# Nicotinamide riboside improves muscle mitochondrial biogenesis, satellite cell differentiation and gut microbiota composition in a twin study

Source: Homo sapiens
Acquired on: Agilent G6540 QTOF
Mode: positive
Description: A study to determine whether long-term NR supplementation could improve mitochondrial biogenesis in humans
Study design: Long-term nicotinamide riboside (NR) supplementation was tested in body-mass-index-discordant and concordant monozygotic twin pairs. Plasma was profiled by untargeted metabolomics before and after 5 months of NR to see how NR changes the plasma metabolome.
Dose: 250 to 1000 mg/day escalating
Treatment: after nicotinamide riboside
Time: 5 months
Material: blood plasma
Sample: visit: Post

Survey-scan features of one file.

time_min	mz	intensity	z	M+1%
0.42	1194.818	3.7e4	1	83
0.42	560.464	1.3e4	-	-
0.42	1221.826	4.5e3	-	-
0.43	515.413	1.3e6	1	31
0.43	532.440	1.2e6	1	33
0.43	663.455	9.8e5	1	43
0.43	537.395	5.3e4	1	31
0.43	604.460	5.2e4	1	38
0.43	553.369	2.6e4	1	35
0.43	559.450	2.6e4	-	-
0.43	621.310	2.0e4	-	-
0.43	329.215	2.0e4	1	20
0.43	707.490	1.3e4	-	-
0.43	499.435	1.1e4	1	32
0.43	708.500	1.0e4	-	-
0.43	607.390	8.7e3	-	-
0.43	750.406	6.2e3	1	48
0.43	546.452	5.8e3	-	-
0.43	721.506	5.5e3	-	-
0.43	801.551	5.4e3	1	60
0.43	680.479	4.6e3	-	-
0.43	347.225	3.2e3	-	-
0.43	143.016	3.0e3	-	-
0.43	543.444	3.0e3	-	-
0.44	431.179	4.9e4	1	25
0.44	531.408	3.9e4	-	-
0.44	637.305	2.8e4	1	34
0.44	430.378	2.7e4	1	32
0.44	654.332	2.6e4	1	36
0.44	429.372	2.0e4	-	-
0.44	473.317	1.0e4	-	-
0.44	647.458	9.0e3	1	54
0.44	566.411	4.8e3	-	-
0.44	565.405	4.8e3	-	-
0.44	567.417	3.0e3	-	-
0.44	549.409	2.9e3	-	-
0.44	279.160	2.8e3	-	-
0.45	338.342	1.2e5	1	23
0.45	226.181	4.0e4	-	-
0.45	228.196	3.7e4	1	15
0.45	369.352	1.9e4	-	-
0.45	714.370	1.7e4	1	40
0.45	742.400	1.5e4	1	42
0.45	244.191	1.5e4	-	-
0.45	551.424	1.3e4	1	51
0.45	399.251	8.6e3	-	-
0.45	269.226	7.7e3	-	-
0.45	728.385	7.2e3	-	-
0.45	208.170	6.7e3	-	-
0.45	694.329	6.3e3	-	-
0.45	530.310	5.2e3	-	-
0.45	896.297	4.2e3	-	-
0.45	870.435	3.7e3	-	-
0.45	480.255	3.2e3	-	-
0.45	630.327	3.1e3	-	-
0.45	756.414	2.8e3	-	-
0.46	568.298	2.9e6	1	27
0.46	585.272	8.8e5	1	37
0.46	640.319	1.5e5	1	28
0.46	584.264	9.4e4	-	-
0.46	392.192	8.0e4	1	22
0.46	816.424	7.8e4	1	41
0.46	177.055	6.0e4	1	11
0.46	299.140	5.7e4	1	20
0.46	622.308	5.4e4	1	29
0.46	223.097	5.3e4	1	13
0.46	149.023	2.0e4	-	-
0.46	595.308	1.6e4	1	34
0.46	436.219	1.5e4	1	21
0.46	464.213	1.1e4	-	-
0.46	524.273	9.7e3	1	39
0.46	577.483	9.4e3	-	-
0.46	581.240	8.6e3	1	57
0.46	386.218	8.2e3	-	-
0.46	281.248	8.0e3	-	-
0.46	336.324	8.0e3	1	18
0.46	450.234	7.4e3	-	-
0.46	583.256	7.0e3	-	-
0.46	99.044	7.0e3	-	-
0.46	551.271	7.0e3	-	-
0.46	452.395	6.9e3	1	32
0.46	475.297	5.9e3	-	-
0.46	430.245	5.7e3	-	-
0.46	888.445	5.6e3	1	52
0.46	401.267	5.0e3	-	-
0.46	595.494	4.8e3	-	-
0.46	279.232	4.7e3	-	-
0.46	712.340	4.6e3	-	-
0.46	312.158	4.1e3	-	-
0.46	579.496	4.0e3	-	-
0.46	724.223	4.0e3	-	-
0.46	342.191	3.2e3	-	-
0.46	492.322	3.2e3	-	-
0.46	352.321	3.1e3	-	-
0.46	347.172	3.0e3	-	-
0.46	607.255	2.7e3	-	-
0.46	576.470	2.4e3	-	-
0.46	564.317	2.4e3	-	-
0.47	320.171	1.1e5	1	16
0.47	198.186	2.5e4	1	17
0.47	286.144	1.9e4	-	-
0.47	468.390	1.5e4	1	38
0.47	424.363	1.4e4	1	27
0.47	380.337	1.2e4	1	20
0.47	295.227	9.5e3	-	-
0.47	417.230	7.4e3	1	33
0.47	496.276	6.4e3	-	-
0.47	698.359	5.9e3	1	45
0.47	521.419	5.9e3	1	42
0.47	315.196	5.5e3	-	-
0.47	836.463	5.2e3	-	-
0.47	540.446	4.8e3	1	45
0.47	313.238	4.7e3	-	-
0.47	540.301	4.6e3	-	-
0.47	316.118	4.5e3	-	-
0.47	303.144	3.7e3	-	-
0.47	363.311	2.7e3	-	-
0.47	497.423	2.7e3	-	-
0.47	408.223	2.5e3	-	-
0.48	239.128	2.1e4	-	-
0.48	163.075	1.5e4	-	-
0.48	183.078	1.2e4	-	-
0.48	512.416	1.1e4	1	38
0.48	324.202	1.1e4	-	-
0.48	556.442	8.3e3	1	35
0.48	415.212	6.9e3	-	-
0.48	600.468	4.9e3	1	37
0.48	158.154	4.8e3	-	-
0.48	628.353	4.7e3	-	-
0.48	297.242	4.6e3	-	-
0.48	315.134	4.3e3	-	-
0.48	117.091	3.4e3	-	-
0.49	387.194	1.2e5	1	21
0.49	207.160	1.1e5	1	9
0.49	431.231	2.2e4	1	39
0.49	224.186	1.9e4	-	-
0.49	200.165	1.5e4	-	-
0.49	131.107	1.2e4	-	-
0.49	73.065	9.5e3	-	-
0.49	431.316	8.7e3	1	30
0.49	636.359	8.1e3	1	39
0.49	445.246	5.4e3	1	39
0.49	127.112	4.0e3	-	-
0.49	764.407	4.0e3	-	-
0.49	512.270	3.8e3	1	34
0.49	644.496	3.0e3	-	-
0.49	848.483	2.9e3	-	-
0.49	752.374	2.7e3	-	-
0.49	448.220	2.6e3	-	-
0.50	182.058	2.4e4	-	-
0.50	211.097	1.4e4	-	-
0.50	165.031	1.4e4	-	-
0.50	406.207	4.5e3	-	-
0.50	578.284	2.4e3	-	-
0.50	378.212	2.3e3	-	-
0.50	339.184	2.2e3	-	-
0.51	514.286	9.4e4	1	25
0.51	249.134	3.8e4	1	10
0.51	655.317	2.1e4	1	35
0.51	287.149	1.1e4	1	14
0.51	436.254	8.0e3	1	40
0.51	762.412	7.5e3	-	-
0.51	564.300	6.0e3	-	-
0.51	470.260	4.5e3	-	-
0.52	266.160	4.2e4	1	15
0.52	136.112	5.4e3	1	15
0.52	251.186	5.3e3	-	-
0.52	547.221	3.8e3	-	-
0.52	268.173	2.7e3	-	-
0.52	768.398	2.2e3	-	-
0.53	244.191	8.5e3	-	-
0.53	284.331	6.4e3	-	-
0.53	336.316	4.5e3	-	-
0.53	153.127	3.8e3	-	-
0.54	211.144	9.8e3	-	-
0.54	396.223	6.0e3	-	-
0.54	212.146	3.0e3	-	-
0.54	582.277	3.0e3	-	-
0.54	796.395	2.5e3	1	52
0.54	898.461	2.3e3	1	51
0.55	195.088	2.2e5	1	9
0.55	363.217	1.2e4	-	-
0.55	338.181	8.3e3	-	-
0.55	193.144	5.2e3	-	-
0.55	257.223	3.1e3	-	-
0.55	138.066	2.4e3	-	-
0.56	198.053	4.1e4	-	-
0.56	181.027	2.7e4	-	-
0.56	197.129	1.5e4	-	-
0.56	225.064	7.2e3	-	-
0.56	370.207	7.2e3	-	-
0.56	400.378	3.3e3	-	-
0.57	202.087	3.7e3	-	-
0.57	230.248	2.9e3	-	-
0.57	372.347	2.6e3	-	-
0.58	597.364	4.1e3	-	-
0.58	288.233	4.0e3	-	-
0.59	114.091	2.9e6	1	6
0.59	227.176	3.3e5	-	-
0.59	79.054	6.3e3	-	-
